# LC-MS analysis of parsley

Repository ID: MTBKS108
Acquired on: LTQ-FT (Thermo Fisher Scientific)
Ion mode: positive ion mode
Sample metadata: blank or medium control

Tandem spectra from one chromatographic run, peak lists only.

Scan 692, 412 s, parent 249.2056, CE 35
#Ion m/z,rel. int.
100.867,7
114.855,30
116.969,12
133.001,2
173.047,100
175.028,9
193.206,2
203.113,2
231.098,8

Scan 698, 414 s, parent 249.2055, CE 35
#Ion m/z,rel. int.
100.914,6
114.960,32
117.020,13
133.064,2
173.010,100
174.941,8
191.093,3
203.045,4
207.880,2
220.900,2
230.964,10

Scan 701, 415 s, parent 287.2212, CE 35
#Ion m/z,rel. int.
109.032,7
110.893,25
124.962,36
145.011,11
167.136,6
171.104,15
175.004,100
187.029,10
188.910,19
217.261,21
223.076,71
224.979,76
226.831,19
229.292,31
231.114,7
242.222,10
243.091,14
246.855,7
259.214,35
265.853,10
269.146,68
272.329,6

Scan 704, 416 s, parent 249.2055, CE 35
#Ion m/z,rel. int.
115.023,29
116.905,12
133.015,2
173.096,100
174.870,10
192.933,3
203.134,3
230.928,9

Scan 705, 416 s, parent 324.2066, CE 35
#Ion m/z,rel. int.
212.111,3
268.157,100
279.115,2

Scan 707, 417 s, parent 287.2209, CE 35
#Ion m/z,rel. int.
96.950,9
111.013,20
124.927,27
147.837,8
159.110,9
165.138,9
174.790,79
187.066,30
189.042,31
199.134,7
207.200,28
213.226,28
222.976,30
224.902,40
228.883,18
241.134,33
243.851,8
245.981,60
247.031,13
269.184,100
270.039,6
271.049,12

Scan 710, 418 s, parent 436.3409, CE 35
#Ion m/z,rel. int.
148.916,3
391.184,100

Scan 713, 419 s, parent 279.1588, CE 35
#Ion m/z,rel. int.
108.993,2
148.927,31
166.995,8
173.060,3
204.787,100
221.266,2
243.219,4
261.166,14

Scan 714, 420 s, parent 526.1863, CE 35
#Ion m/z,rel. int.
271.291,33
451.763,18
454.173,36
465.010,12
467.242,11
468.894,18
479.657,27
482.853,25
484.717,100
490.828,36
496.352,27

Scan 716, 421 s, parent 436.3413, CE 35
#Ion m/z,rel. int.
149.007,3
260.221,3
278.929,2
390.372,14
391.104,100
418.298,3

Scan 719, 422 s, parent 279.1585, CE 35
#Ion m/z,rel. int.
95.055,3
149.048,24
166.886,4
203.221,3
204.809,100
206.806,3
219.238,4
221.215,3
233.117,4
235.170,3
236.992,3
237.946,4
243.191,4
261.214,15

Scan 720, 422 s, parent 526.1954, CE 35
#Ion m/z,rel. int.
309.286,32
446.780,8
467.475,22
480.049,22
484.814,100
508.274,84
509.160,65

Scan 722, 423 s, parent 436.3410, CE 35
#Ion m/z,rel. int.
148.893,6
260.145,3
391.006,100

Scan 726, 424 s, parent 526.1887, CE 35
#Ion m/z,rel. int.
311.160,24
336.980,40
435.937,38
466.172,54
481.176,65
483.739,61
485.034,46
509.121,100
516.749,79

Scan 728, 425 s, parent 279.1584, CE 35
#Ion m/z,rel. int.
94.979,2
148.981,31
167.027,6
201.159,2
204.803,100
206.761,2
233.119,6
243.263,6
260.986,11

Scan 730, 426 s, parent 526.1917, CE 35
#Ion m/z,rel. int.
387.125,27
429.141,100
443.131,94
453.029,60
468.207,40
480.091,80
481.037,32
484.651,32
495.464,68
498.997,56
505.958,90
506.865,75
509.500,43

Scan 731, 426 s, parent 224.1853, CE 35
#Ion m/z,rel. int.
178.012,7
182.917,100
200.874,8
207.013,83
208.084,13
210.117,2

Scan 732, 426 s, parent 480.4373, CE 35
#Ion m/z,rel. int.
297.218,14
373.182,13
388.245,18
390.946,10
405.762,25
436.782,18
437.891,10
438.812,100
444.723,8
452.729,12
459.768,43
461.793,63
464.727,7
470.127,21

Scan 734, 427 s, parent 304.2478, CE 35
#Ion m/z,rel. int.
113.031,3
199.114,9
218.840,7
233.743,2
257.975,5
258.938,28
262.857,90
263.889,21
276.771,5
280.726,25
286.004,27
286.892,100

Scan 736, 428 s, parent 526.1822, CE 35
#Ion m/z,rel. int.
382.805,19
450.784,19
451.893,55
452.895,14
467.021,21
479.732,19
482.028,29
484.855,100
507.109,15
510.443,18

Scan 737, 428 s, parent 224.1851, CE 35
#Ion m/z,rel. int.
177.932,6
182.826,100
200.933,5
207.015,100
208.119,14

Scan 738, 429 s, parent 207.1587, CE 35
#Ion m/z,rel. int.
89.013,20
132.953,44
145.069,30
150.960,100
161.044,5
165.921,3
189.052,7

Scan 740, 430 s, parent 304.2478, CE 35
#Ion m/z,rel. int.
199.069,7
240.838,4
258.181,5
258.983,19
262.845,92
263.909,17
280.741,11
283.799,3
286.146,32
286.938,100

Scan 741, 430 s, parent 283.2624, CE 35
#Ion m/z,rel. int.
95.014,18
97.092,7
109.039,6
111.105,11
121.091,8
123.069,6
135.091,15
142.937,4
149.130,17
154.955,5
163.093,12
165.099,9
169.073,5
177.201,6
191.141,6
213.024,6
237.247,6
241.123,9
241.952,4
247.222,52
265.221,100
267.128,11

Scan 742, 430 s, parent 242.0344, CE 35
#Ion m/z,rel. int.
92.980,6
95.041,16
106.865,3
121.060,7
134.904,5
139.059,2
141.125,3
149.137,5
153.062,3
162.962,4
177.913,3
183.178,3
198.174,4
200.949,100
206.154,7
212.997,3
218.775,13
223.101,27
224.088,15

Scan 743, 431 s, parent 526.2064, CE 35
#Ion m/z,rel. int.
338.690,27
376.759,44
427.875,46
451.961,34
466.797,40
479.955,23
482.500,100
484.379,40
485.121,61
490.906,27
502.873,67
507.745,32
508.953,41
510.784,44

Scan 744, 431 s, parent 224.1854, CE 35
#Ion m/z,rel. int.
178.105,5
182.873,100
200.795,5
207.016,89
208.120,15

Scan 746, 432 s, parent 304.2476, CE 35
#Ion m/z,rel. int.
199.221,20
218.862,3
259.088,17
262.870,100
263.889,25
273.765,3
280.190,4
280.879,12
286.317,83
286.997,80

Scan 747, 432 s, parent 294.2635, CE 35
#Ion m/z,rel. int.
173.037,2
248.993,100
252.954,6
275.898,3

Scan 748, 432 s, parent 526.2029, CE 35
#Ion m/z,rel. int.
392.079,19
393.792,39
398.814,18
423.937,25
435.808,19
444.109,21
466.835,48
479.855,24
483.399,87
485.178,41
486.042,23
491.092,14
506.121,39
507.496,100
509.004,93
523.238,52

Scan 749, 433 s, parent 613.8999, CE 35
#Ion m/z,rel. int.
221.004,32
270.061,86
356.113,53
356.970,90
486.802,21
515.956,27
567.452,37
569.624,25
573.649,100
597.115,88

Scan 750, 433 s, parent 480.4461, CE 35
#Ion m/z,rel. int.
239.902,36
295.250,26
376.965,44
388.939,20
420.891,98
425.908,35
434.951,18
437.054,40
439.009,53
439.818,29
461.689,100
462.511,38
463.152,74

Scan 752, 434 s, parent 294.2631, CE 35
#Ion m/z,rel. int.
249.134,100
252.993,5
275.929,6

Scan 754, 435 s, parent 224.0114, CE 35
#Ion m/z,rel. int.
152.026,5
153.066,6
177.994,4
182.859,100
200.780,8
207.065,43
208.012,14

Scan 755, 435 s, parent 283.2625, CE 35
#Ion m/z,rel. int.
92.975,3
95.046,14
97.003,7
109.027,11
111.030,4
121.014,13
123.051,4
135.053,10
137.163,4
149.065,11
151.053,4
163.159,7
165.045,3
170.945,3
177.110,4
185.049,6
213.026,3
225.071,3
241.180,8
242.034,7
247.183,42
265.160,100

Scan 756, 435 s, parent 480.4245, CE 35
#Ion m/z,rel. int.
175.816,39
193.177,22
295.918,15
303.951,14
318.875,53
366.367,25
367.867,36
379.286,36
381.845,25
410.044,37
433.918,50
435.248,41
437.000,100
439.452,43
450.944,25
463.522,17
465.869,28
478.407,24

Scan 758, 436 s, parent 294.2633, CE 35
#Ion m/z,rel. int.
249.028,100
252.920,4
276.007,4

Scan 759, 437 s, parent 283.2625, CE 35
#Ion m/z,rel. int.
82.915,5
92.905,5
94.967,24
109.022,14
111.025,4
121.028,13
122.978,5
135.015,18
136.972,8
148.940,14
151.080,8
163.095,14
169.054,6
177.101,5
212.983,5
227.048,5
236.993,6
241.066,13
241.924,12
247.223,45
265.153,100
267.112,7

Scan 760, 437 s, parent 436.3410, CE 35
#Ion m/z,rel. int.
390.840,9
392.018,100
395.884,4
418.846,5
420.416,3

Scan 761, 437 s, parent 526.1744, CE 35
#Ion m/z,rel. int.
398.002,39
436.928,25
451.930,48
467.936,23
507.539,100
508.969,19

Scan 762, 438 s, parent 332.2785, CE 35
#Ion m/z,rel. int.
112.097,6
162.909,13
171.995,8
173.077,9
176.084,4
214.014,18
250.279,4
256.081,13
261.039,5
269.083,17
272.945,18
283.143,5
284.303,7
285.922,49
286.997,18
290.354,40
291.041,74
291.937,23
305.337,9
313.798,100
314.987,68

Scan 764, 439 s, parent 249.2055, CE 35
#Ion m/z,rel. int.
101.024,6
114.914,31
116.940,13
173.019,100
174.854,7
231.048,12

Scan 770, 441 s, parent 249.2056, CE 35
#Ion m/z,rel. int.
114.909,37
116.909,9
172.948,100
174.992,6
203.096,6
230.945,10

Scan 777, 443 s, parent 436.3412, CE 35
#Ion m/z,rel. int.
149.034,4
390.275,8
391.097,100

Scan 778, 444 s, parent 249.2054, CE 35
#Ion m/z,rel. int.
100.916,6
114.881,34
116.963,12
172.999,100
175.077,6
190.963,3
193.116,2
203.028,3
231.142,6

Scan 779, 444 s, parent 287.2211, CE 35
#Ion m/z,rel. int.
125.008,16
160.929,8
170.986,9
174.977,51
182.858,9
185.200,20
187.133,23
199.123,34
203.091,8
213.132,13
223.140,22
224.958,58
226.012,8
227.242,18
229.193,8
231.198,21
241.080,25
242.923,21
259.100,24
269.106,100
270.073,31
270.991,10

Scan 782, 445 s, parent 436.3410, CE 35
#Ion m/z,rel. int.
278.723,4
390.931,100

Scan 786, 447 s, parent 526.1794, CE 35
#Ion m/z,rel. int.
243.275,48
340.165,62
410.301,29
435.402,84
463.059,46
484.654,63
507.913,100

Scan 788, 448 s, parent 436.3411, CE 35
#Ion m/z,rel. int.
149.091,3
260.720,2
391.044,100

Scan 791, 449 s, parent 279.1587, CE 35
#Ion m/z,rel. int.
149.011,28
166.901,8
204.939,100
206.916,2
209.209,2
221.168,4
233.013,2
237.862,10
243.225,6
261.163,14

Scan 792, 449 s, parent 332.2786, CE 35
#Ion m/z,rel. int.
113.026,7
169.166,5
241.171,6
244.199,32
252.853,6
254.277,12
255.106,11
256.019,22
269.301,25
272.128,7
273.155,19
284.048,2
285.839,40
286.962,18
289.205,4
290.776,63
291.998,10
296.139,10
309.208,15
309.814,11
313.755,100
315.266,12

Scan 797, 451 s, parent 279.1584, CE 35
#Ion m/z,rel. int.
90.910,2
137.027,3
149.021,36
167.078,7
204.872,100
221.075,4
233.068,4
237.008,6
237.985,5
251.110,3
261.073,9

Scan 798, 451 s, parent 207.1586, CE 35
#Ion m/z,rel. int.
89.024,25
101.027,3
119.057,2
123.081,3
133.004,54
145.017,30
151.111,100
161.084,6
165.927,3
178.904,4
189.071,14

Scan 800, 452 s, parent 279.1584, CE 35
#Ion m/z,rel. int.
122.985,2
144.822,2
149.046,37
166.934,11
173.092,4
191.053,3
205.015,100
233.163,4
237.197,7
237.960,6
261.103,15
262.954,3

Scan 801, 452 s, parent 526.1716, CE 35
#Ion m/z,rel. int.
198.078,73
451.743,100
479.825,57
483.311,27
490.138,46
490.953,54
498.870,25
510.979,62

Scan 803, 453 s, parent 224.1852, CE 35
#Ion m/z,rel. int.
177.967,4
182.898,100
200.909,6
207.082,89
208.036,12

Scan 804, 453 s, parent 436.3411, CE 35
#Ion m/z,rel. int.
149.141,3
217.109,3
260.974,3
262.099,3
305.708,3
366.999,2
378.005,6
391.301,26
392.125,100
395.805,2
418.885,2

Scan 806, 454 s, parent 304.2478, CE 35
#Ion m/z,rel. int.
199.109,11
218.838,8
224.817,2
234.010,3
258.271,10
259.005,17
261.148,4
262.766,100
263.825,27
269.103,2
274.247,5
276.802,5
280.768,22
281.842,3
285.877,21

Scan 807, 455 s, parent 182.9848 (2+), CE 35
#Ion m/z,rel. int.
141.852,100

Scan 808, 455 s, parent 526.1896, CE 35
#Ion m/z,rel. int.
395.779,12
462.724,11
463.722,22
467.053,35
479.733,38
507.205,15
508.695,100
